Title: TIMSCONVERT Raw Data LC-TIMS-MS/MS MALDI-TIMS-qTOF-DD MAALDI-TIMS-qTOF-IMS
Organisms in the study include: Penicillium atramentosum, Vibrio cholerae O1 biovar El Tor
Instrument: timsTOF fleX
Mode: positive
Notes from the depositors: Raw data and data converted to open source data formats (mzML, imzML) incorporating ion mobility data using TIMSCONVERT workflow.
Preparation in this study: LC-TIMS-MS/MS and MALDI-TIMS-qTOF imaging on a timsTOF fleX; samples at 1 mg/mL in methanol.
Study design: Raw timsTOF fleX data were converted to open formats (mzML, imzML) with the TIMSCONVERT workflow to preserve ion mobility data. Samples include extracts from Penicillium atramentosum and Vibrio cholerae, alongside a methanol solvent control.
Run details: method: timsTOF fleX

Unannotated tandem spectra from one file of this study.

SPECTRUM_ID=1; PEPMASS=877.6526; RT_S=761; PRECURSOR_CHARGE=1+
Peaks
(123.1228, 41.5)
(133.0888, 39.4)
(145.0883, 35.1)
(179.1077, 31.9)
(200.2408, 67.5)
(427.3105, 32.4)
(552.3646, 31.9)
(612.3852, 34.0)
(669.4236, 34.0)
(749.5605, 39.9)
(877.6500, 55.3)
(877.6547, 100.0)
(877.6593, 48.9)
(877.6640, 58.0)

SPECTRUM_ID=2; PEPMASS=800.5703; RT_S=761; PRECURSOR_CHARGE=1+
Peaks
(97.0664, 58.8)
(101.0963, 46.7)
(101.0994, 47.8)
(115.1142, 100.0)
(117.0877, 56.1)
(117.0945, 72.0)
(133.0888, 46.1)
(147.1034, 81.9)
(185.1385, 42.3)
(401.7957, 61.0)
(416.3149, 49.4)
(523.3560, 51.1)
(713.5195, 59.3)
(798.8625, 59.9)

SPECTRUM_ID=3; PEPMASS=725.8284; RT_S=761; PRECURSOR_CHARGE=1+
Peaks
(99.0805, 50.0)
(101.0979, 48.4)
(115.1142, 34.0)
(117.0894, 30.5)
(117.0928, 46.3)
(173.1560, 55.1)
(173.1581, 35.0)
(327.7624, 29.2)
(563.0078, 28.4)
(582.3617, 34.0)
(724.1752, 43.9)
(725.8176, 33.4)
(725.8219, 43.3)
(725.8261, 100.0)

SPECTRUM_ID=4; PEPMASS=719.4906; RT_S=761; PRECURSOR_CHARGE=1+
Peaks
(99.0821, 18.3)
(100.0851, 14.6)
(157.1259, 32.7)
(215.1671, 15.2)
(294.2137, 19.0)
(438.8136, 14.8)
(605.4169, 13.1)
(708.9974, 19.8)
(709.4982, 20.6)
(710.0118, 14.6)
(717.0189, 16.2)
(717.5013, 14.8)
(717.5183, 76.9)
(719.4922, 100.0)

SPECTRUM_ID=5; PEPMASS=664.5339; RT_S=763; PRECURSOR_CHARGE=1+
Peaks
(95.0869, 3.8)
(109.1029, 1.5)
(124.1225, 0.8)
(171.1427, 0.9)
(199.1733, 3.8)
(200.1782, 1.1)
(227.2038, 31.9)
(227.2562, 1.1)
(228.2005, 1.3)
(228.2077, 5.5)
(255.2326, 1.8)
(283.2586, 1.0)
(647.5109, 2.0)
(664.5384, 100.0)

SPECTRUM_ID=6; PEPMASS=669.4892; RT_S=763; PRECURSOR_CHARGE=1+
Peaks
(228.2053, 0.5)
(669.4931, 100.0)
(669.4971, 23.6)

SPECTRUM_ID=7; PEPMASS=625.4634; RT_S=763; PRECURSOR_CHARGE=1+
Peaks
(625.4371, 0.6)
(625.4648, 50.2)
(625.4687, 100.0)
(625.4727, 37.1)
(625.4964, 0.8)
(625.5003, 1.1)

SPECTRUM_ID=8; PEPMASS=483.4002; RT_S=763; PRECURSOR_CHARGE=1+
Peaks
(163.1166, 7.8)
(483.3992, 35.9)
(483.4062, 100.0)

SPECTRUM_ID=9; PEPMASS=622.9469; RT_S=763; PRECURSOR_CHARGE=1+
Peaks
(97.1022, 23.0)
(115.1125, 36.9)
(115.1142, 24.0)
(214.1600, 19.5)
(277.2113, 21.1)
(298.7441, 21.9)
(360.7800, 18.8)
(487.3263, 19.1)
(588.6250, 19.1)
(622.9380, 34.2)
(622.9419, 29.3)
(622.9459, 73.4)
(622.9498, 100.0)
(622.9537, 19.9)

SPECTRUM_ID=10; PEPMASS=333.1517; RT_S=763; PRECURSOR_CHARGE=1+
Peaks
(116.0537, 17.3)
(333.1515, 100.0)

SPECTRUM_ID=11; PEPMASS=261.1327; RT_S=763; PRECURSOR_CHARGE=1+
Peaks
(261.0212, 1.6)
(261.1310, 97.6)
(261.1336, 100.0)
(261.1361, 45.8)
(261.1387, 17.4)

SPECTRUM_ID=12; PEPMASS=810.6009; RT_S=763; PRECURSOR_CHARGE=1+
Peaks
(99.0805, 25.0)
(99.0821, 78.0)
(99.0837, 22.0)
(100.0867, 16.2)
(108.0884, 28.6)
(115.0752, 16.3)
(115.0769, 29.4)
(117.0894, 25.4)
(117.0911, 54.4)
(117.0928, 100.0)
(117.0945, 38.7)
(175.1329, 18.5)
(810.6075, 36.0)
(810.6120, 15.6)
